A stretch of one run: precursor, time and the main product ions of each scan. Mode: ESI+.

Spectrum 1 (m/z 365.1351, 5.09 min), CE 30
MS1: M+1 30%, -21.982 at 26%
93.863;149
155.856;166
168.220;168
195.972;157
328.914;160
365.135;1000

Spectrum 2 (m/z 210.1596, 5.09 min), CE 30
50.993;196
81.024;147
152.123;160
168.076;1000
210.160;549

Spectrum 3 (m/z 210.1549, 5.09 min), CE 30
52.970;220
64.075;200
82.888;182
168.076;1000
179.903;207
193.133;212

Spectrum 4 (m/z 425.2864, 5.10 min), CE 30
127.921;118
129.881;121
133.086;172
159.063;140
163.993;122
211.043;156
211.054;1000
211.069;404
217.185;146
296.084;138
365.193;171
378.342;133
379.974;131
425.287;994

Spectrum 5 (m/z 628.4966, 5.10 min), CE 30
73.047;902
91.058;229
149.045;120
167.055;74
223.063;526
225.042;129
266.999;122
281.050;159
285.009;552
299.061;344
341.018;152
355.069;1000
359.028;250

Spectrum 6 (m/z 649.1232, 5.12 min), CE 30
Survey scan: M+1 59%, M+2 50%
81.104;842
94.114;919
104.991;921
215.040;1000
253.836;772
408.490;905
431.125;923
503.916;908
513.158;846
516.050;986

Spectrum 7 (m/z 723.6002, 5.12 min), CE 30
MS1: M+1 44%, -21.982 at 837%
94.019;94
113.124;93
114.074;98
213.979;450
386.071;100
446.724;108
488.552;113
578.517;97
660.993;96
673.277;99
709.619;113
723.600;1000

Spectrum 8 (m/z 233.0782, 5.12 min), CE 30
56.945;254
102.082;237
104.006;264
233.078;1000

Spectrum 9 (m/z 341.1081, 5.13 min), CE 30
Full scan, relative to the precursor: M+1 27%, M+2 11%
91.058;42
212.901;105
281.051;144
299.061;1000

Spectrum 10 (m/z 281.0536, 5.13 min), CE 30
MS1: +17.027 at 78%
59.000;172
75.917;165
168.861;181
211.011;1000
211.024;952

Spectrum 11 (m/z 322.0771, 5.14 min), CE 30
89.060;49
212.204;47
212.218;77
281.051;161
299.061;1000

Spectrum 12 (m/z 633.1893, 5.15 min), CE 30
63.070;449
73.047;1000
75.044;576
175.956;386
179.959;401
285.009;464
358.067;696
360.672;522
538.169;543
597.641;547
621.193;496

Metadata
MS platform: Thermo Q Exactive HF-X Orbitrap
Study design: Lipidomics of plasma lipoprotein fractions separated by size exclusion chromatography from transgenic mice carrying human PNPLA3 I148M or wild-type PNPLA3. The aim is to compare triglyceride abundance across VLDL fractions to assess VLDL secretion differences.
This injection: run type: pooled QC; method: reversed phase C30, polarity switching; sec fraction: QC Pool; sample source: Plasma VLDL Fraction; chromatography: Reversed phase; Thermo Accucore C30 (150 x 2.1 mm, 2.6 µm)
Project: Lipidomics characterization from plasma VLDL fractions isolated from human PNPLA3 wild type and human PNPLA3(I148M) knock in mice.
